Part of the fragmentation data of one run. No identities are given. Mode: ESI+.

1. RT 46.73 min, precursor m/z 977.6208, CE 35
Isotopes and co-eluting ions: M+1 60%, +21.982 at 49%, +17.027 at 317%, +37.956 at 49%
strong (>30%): 796.570 745.487 658.577
medium (5-30%): 903.718

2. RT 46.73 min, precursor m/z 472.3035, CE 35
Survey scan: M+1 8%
strong (>30%): 441.200 384.279 370.182 315.130 300.165 196.974
medium (5-30%): 383.333 369.225 299.071 197.996
weak (<5%): 351.938 291.365 286.185 285.147 282.139 215.031

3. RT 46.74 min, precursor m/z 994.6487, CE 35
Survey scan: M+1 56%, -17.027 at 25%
strong (>30%): 975.850 823.582 682.585
medium (5-30%): 963.446 863.359 830.484

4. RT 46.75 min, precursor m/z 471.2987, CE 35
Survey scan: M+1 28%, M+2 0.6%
strong (>30%): 383.143 369.185 299.102 197.040
medium (5-30%): 350.694 281.055 215.108 211.149 155.200
weak (<5%): 285.182

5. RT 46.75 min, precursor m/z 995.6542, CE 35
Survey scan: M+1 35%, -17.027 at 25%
strong (>30%): 854.662 840.679 771.999 726.868 715.714 593.365
medium (5-30%): 977.415 639.620

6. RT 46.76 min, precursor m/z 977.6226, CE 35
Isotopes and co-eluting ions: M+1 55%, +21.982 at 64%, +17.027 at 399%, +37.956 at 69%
strong (>30%): 676.956 489.345
medium (5-30%): 683.477

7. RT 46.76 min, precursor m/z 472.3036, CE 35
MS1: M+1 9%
strong (>30%): 441.114 370.254 315.097 300.229 197.043
medium (5-30%): 384.277 383.330 369.250 352.105 299.193 214.988 198.047
weak (<5%): 351.381 282.166 216.163

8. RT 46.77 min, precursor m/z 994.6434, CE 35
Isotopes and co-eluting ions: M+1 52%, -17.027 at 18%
strong (>30%): 822.532
medium (5-30%): 809.666 682.228 679.348

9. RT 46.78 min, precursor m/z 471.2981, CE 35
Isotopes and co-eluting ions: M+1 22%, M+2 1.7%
strong (>30%): 383.242 369.201 299.111 197.016
medium (5-30%): 350.724 281.219 215.063 211.163 155.142
weak (<5%): 364.945 285.060

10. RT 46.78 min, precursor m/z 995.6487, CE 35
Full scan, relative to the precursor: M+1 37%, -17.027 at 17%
strong (>30%): 822.734 551.247
medium (5-30%): 833.441 713.725 506.594 491.139

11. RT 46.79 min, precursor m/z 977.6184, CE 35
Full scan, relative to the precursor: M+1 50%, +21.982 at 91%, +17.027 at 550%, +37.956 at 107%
strong (>30%): 909.153 802.268 777.343 724.413 664.533 568.542 552.267 530.521 309.153
medium (5-30%): 805.484

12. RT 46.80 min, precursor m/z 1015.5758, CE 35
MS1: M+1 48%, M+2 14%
strong (>30%): 821.429 593.175 537.485 496.518
medium (5-30%): 997.930 969.361 842.975 830.987 773.559 701.730 700.577 647.803 558.298 505.474 447.949 357.376

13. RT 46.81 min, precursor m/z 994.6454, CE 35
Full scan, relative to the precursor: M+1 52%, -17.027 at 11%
strong (>30%): 963.589 958.795 956.754 863.710 832.349 774.257 737.318 506.340 459.283 432.927 350.655
medium (5-30%): 634.051

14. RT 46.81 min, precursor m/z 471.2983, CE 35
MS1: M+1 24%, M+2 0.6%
strong (>30%): 383.129 369.211 299.152 196.992
medium (5-30%): 350.806 215.140 211.092 155.112
weak (<5%): 281.279

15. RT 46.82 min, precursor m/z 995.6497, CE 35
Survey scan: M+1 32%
strong (>30%): 977.438 864.415 837.140 833.350 506.256 467.353
medium (5-30%): 734.758 707.037 647.302

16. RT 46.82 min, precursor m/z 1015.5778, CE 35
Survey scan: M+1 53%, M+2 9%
strong (>30%): 701.006 688.105 561.515 497.554 475.277
medium (5-30%): 997.561 977.576 745.936 737.589 618.630 587.323 512.715 506.988 496.561 495.371 449.284

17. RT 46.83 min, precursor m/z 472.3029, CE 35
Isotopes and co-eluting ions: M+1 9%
strong (>30%): 441.249 384.277 370.114 315.146 300.226 299.051 197.998 196.956
medium (5-30%): 369.081 351.762 282.020 215.097
weak (<5%): 383.140 280.925 264.072 212.038 210.987 155.117

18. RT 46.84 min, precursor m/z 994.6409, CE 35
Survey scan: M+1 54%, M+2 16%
strong (>30%): 977.645 966.605 935.426 863.216 848.403 819.600 808.621 631.325 577.375 556.343
medium (5-30%): 975.854 962.760 939.385 895.496 863.870 820.278 780.631 722.658 714.463

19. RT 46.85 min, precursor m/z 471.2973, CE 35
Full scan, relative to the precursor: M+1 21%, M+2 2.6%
strong (>30%): 383.242 369.142 299.087 197.028
medium (5-30%): 350.907 280.962 215.179 210.969
weak (<5%): 285.129

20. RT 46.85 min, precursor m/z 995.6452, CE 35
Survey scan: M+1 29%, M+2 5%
strong (>30%): 950.187 909.783 864.383 757.210 750.954 685.072 658.317 555.770 553.292
medium (5-30%): 979.122 865.707 854.773 741.255 712.925 671.715 506.849 464.346 461.158 352.100

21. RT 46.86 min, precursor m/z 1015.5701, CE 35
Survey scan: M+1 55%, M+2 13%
strong (>30%): 996.557 986.610 954.990 853.635 770.795 708.670 676.386 394.223
medium (5-30%): 997.971 930.718 778.346 678.526 669.419 615.661 526.558 525.210 512.709 511.312 479.110 414.315 377.910

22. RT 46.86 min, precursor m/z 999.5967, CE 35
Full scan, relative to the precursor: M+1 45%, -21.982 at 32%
strong (>30%): 511.310

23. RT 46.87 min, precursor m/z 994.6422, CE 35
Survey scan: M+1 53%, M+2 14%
strong (>30%): 863.459
medium (5-30%): 976.257 966.633 959.150 881.442 879.502 864.647 832.661 820.426 819.472 785.615 766.464 506.436
weak (<5%): 948.680 898.896 882.083 829.760 826.272 715.946 715.259 609.303 481.053 408.177

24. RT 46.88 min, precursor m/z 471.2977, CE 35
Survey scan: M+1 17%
strong (>30%): 383.127 369.117 299.163 196.965
medium (5-30%): 350.877 280.990 215.102 211.169 155.175

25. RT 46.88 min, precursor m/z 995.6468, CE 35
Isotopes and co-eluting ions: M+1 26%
strong (>30%): 977.318 883.634 864.549 819.524 769.723 750.286 715.631 679.993 663.004 448.179
medium (5-30%): 967.533 937.648 935.603 893.277 865.296 863.212 835.814 823.377 820.213 796.279 786.750 781.353 774.871 754.523 751.450 673.127 661.594 658.329 653.982 650.382 539.431 521.408 481.160 446.234

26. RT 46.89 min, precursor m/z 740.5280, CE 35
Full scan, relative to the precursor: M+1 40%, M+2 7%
strong (>30%): 599.424

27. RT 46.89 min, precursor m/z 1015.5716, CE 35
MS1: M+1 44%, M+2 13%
strong (>30%): 997.479 969.377 942.578 880.337 823.420 811.517 751.568 683.457 613.138 498.962 496.090 357.724
medium (5-30%): 921.208 912.289 866.146 854.634 842.742 839.163 770.092 736.531 719.158 687.445 627.660 526.402 525.495 511.772 504.676 474.858 398.244 340.358

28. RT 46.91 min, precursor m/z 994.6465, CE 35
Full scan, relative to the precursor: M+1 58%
strong (>30%): 863.522 832.670 681.488 506.701 469.127
medium (5-30%): 977.732 966.996 966.226 921.036 888.842 881.799 864.713 819.648 768.133 684.205 615.379 593.698 556.699 539.994 538.029 494.579 412.392 352.312
weak (<5%): 933.746 708.641

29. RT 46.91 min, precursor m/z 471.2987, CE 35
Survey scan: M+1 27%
strong (>30%): 383.148 369.200 299.173 196.961
medium (5-30%): 350.774 285.084 281.215 215.216 210.966 155.201
weak (<5%): 183.054

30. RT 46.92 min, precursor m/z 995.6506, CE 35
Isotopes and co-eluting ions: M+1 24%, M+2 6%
strong (>30%): 968.747 967.644 864.471 854.260 852.489 819.575 786.332 738.387 717.516 670.516 658.010 506.234 400.131
medium (5-30%): 964.186 882.492 866.413 863.371 857.436 715.535 634.445 355.231 350.953

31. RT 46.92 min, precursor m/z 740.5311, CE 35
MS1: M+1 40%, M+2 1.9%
strong (>30%): 599.399

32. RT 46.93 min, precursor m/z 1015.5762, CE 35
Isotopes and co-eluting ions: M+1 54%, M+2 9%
strong (>30%): 997.710 967.202 820.920 813.010 757.811 739.562 733.348 731.267 495.184 487.081
medium (5-30%): 900.145 811.143 810.436 765.871 525.693 509.408 499.358

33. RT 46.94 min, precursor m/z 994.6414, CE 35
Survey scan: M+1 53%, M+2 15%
strong (>30%): 966.677 950.438 864.831 863.541 819.673 654.442 507.384 502.529 391.169
medium (5-30%): 962.956 831.308 798.810 711.719 709.485 682.521 616.675 595.114 483.992

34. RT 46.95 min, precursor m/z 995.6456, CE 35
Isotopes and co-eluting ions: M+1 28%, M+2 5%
strong (>30%): 864.508
medium (5-30%): 967.618 950.467 863.773 833.420 802.026 785.728 723.534 573.445 506.545 390.889
weak (<5%): 822.621

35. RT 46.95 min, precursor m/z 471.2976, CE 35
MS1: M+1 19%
strong (>30%): 383.128 369.203 299.125 197.063
medium (5-30%): 350.836 285.217 281.163 215.135 210.924 155.051
weak (<5%): 453.409

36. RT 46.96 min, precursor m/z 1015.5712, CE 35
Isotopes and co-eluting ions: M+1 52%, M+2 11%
strong (>30%): 905.456 856.519 762.037 760.372 561.524 496.659
medium (5-30%): 979.355 758.034 731.659 717.541 686.232 684.769 667.332 560.687 419.516

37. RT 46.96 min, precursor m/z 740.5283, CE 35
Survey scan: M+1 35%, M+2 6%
strong (>30%): 599.460

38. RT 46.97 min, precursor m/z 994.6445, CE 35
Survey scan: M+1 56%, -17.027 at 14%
strong (>30%): 966.550 597.742 566.592 506.481
medium (5-30%): 978.812 923.439 867.372 854.460 740.698 711.557 684.252 664.964 659.081 618.772 608.828 605.204 500.657

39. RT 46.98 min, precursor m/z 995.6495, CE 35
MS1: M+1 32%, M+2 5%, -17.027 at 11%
strong (>30%): 968.903 965.136 903.349 864.469 823.862 796.551 639.447 555.281 549.831 439.687 347.337
medium (5-30%): 833.952 536.291

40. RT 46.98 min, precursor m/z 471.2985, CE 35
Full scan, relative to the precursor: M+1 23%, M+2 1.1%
strong (>30%): 383.272 369.204 299.071 196.941
medium (5-30%): 350.875 285.185 281.118 215.197 211.033 155.193
weak (<5%): 452.247

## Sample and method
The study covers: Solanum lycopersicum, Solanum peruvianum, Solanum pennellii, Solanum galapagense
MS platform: LTQ-FT (Thermo Fisher Scientific)
Sample: tissue: fruit; cultivar: LA0716; organism: Solanum pennellii
Project: Comparison of fruit metabolites among tomato varieties 2
